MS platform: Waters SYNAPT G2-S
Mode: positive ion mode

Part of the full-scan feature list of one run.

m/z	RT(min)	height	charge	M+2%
191.1429	3.33	8.7e2	-	-
528.3426	3.39	2.6e3	-	-
784.4820	3.39	1.5e3	-	-
131.0025	3.39	1.5e3	-	-
125.0002	3.47	4.4e3	-	-
452.2798	3.47	3.5e3	1	-
442.3506	3.47	3.3e3	-	-
480.3706	3.47	2.0e3	-	-
541.2872	3.47	1.8e3	-	-
514.3092	3.47	1.8e3	-	-
288.1261	3.47	1.6e3	-	-
316.1575	3.47	1.5e3	-	-
189.1274	3.47	1.5e3	-	-
516.2929	3.47	1.5e3	-	-
327.2677	3.47	1.5e3	-	-
517.3043	3.47	1.4e3	-	-
480.2461	3.47	1.3e3	-	-
120.0812	3.47	9.8e2	-	-
354.2503	3.47	9.2e2	-	-
590.1936	3.53	7.5e3	-	-
508.3388	3.53	6.0e3	1	-
574.2191	3.53	5.2e3	1	-
508.3736	3.53	4.8e3	-	-
497.3765	3.53	3.1e3	-	-
466.2845	3.53	2.6e3	-	-
440.3344	3.53	2.3e3	-	-
205.0641	3.53	2.1e3	-	-
510.3915	3.53	1.9e3	-	-
258.1103	3.53	1.9e3	-	-
317.2258	3.53	1.6e3	-	-
177.1278	3.53	1.2e3	-	-
307.2415	3.53	1.2e3	-	-
193.1015	3.53	1.0e3	-	-
476.3113	3.59	2.5e3	-	-
139.0511	3.59	2.1e3	-	-
520.3068	3.59	1.6e3	-	-
830.5779	3.59	1.6e3	-	-
191.0487	3.68	4.6e3	-	-
522.2853	3.68	2.7e3	-	-
594.2832	3.68	1.6e3	-	-
386.2765	3.68	1.5e3	-	-
592.2593	3.68	1.4e3	-	-
482.3600	3.74	5.9e3	-	-
564.3082	3.74	5.8e3	-	-
627.5328	3.74	3.0e3	-	-
548.2736	3.74	2.5e3	-	-
625.5162	3.74	2.2e3	-	-
135.0671	3.74	2.0e3	-	-
705.1302	3.74	1.8e3	-	-
687.3119	3.74	1.5e3	-	-
356.0702	3.74	1.2e3	-	-
186.1059	3.74	1.1e3	-	-
677.1858	3.74	9.8e2	-	-
564.2474	3.82	6.7e3	1	-
468.3074	3.82	4.9e3	-	-
466.2642	3.82	4.2e3	-	-
524.2728	3.82	4.1e3	1	-
508.2794	3.82	3.8e3	-	-
245.1498	3.82	2.5e3	-	-
167.1182	3.82	1.9e3	-	-
542.2507	3.82	1.9e3	-	-
808.5073	3.82	1.8e3	-	-
448.2506	3.82	1.2e3	-	-
213.1240	3.88	7.2e3	-	-
464.3113	3.88	4.7e3	1	-
599.5013	3.88	3.0e3	-	-
623.5018	3.88	2.3e3	-	-
165.1023	3.88	2.1e3	-	-
340.2922	3.88	1.6e3	-	-
500.2798	3.97	6.9e3	-	-
462.2983	3.97	5.9e3	-	-
650.1672	3.97	2.2e3	-	-
708.1262	3.97	1.8e3	-	-
612.2890	3.97	1.5e3	-	-
780.1498	3.97	1.5e3	-	-
706.1301	3.97	1.1e3	-	-
580.2789	4.03	7.5e3	1	-
483.2474	4.03	5.3e3	-	-
516.2476	4.03	3.9e3	-	-
828.5498	4.03	3.6e3	-	-
431.2757	4.03	3.6e3	-	-
523.2206	4.03	3.6e3	-	-
818.5065	4.03	3.3e3	1	-
487.2792	4.03	3.2e3	-	-
114.0664	4.03	2.9e3	-	-
629.3545	4.03	2.2e3	-	-
794.5087	4.03	2.1e3	-	-
305.0140	4.03	2.0e3	-	-
479.2909	4.03	1.9e3	-	-
578.2005	4.03	1.8e3	-	-
824.5507	4.03	1.8e3	-	-
506.2617	4.03	1.7e3	-	-
522.2631	4.03	1.3e3	-	-
570.2475	4.03	1.2e3	-	-
499.2220	4.09	6.6e3	-	-
548.3106	4.09	5.5e3	1	-
503.2552	4.09	5.3e3	1	-
476.2743	4.09	4.1e3	-	-
485.2589	4.09	4.0e3	-	-
501.2339	4.09	3.2e3	-	-
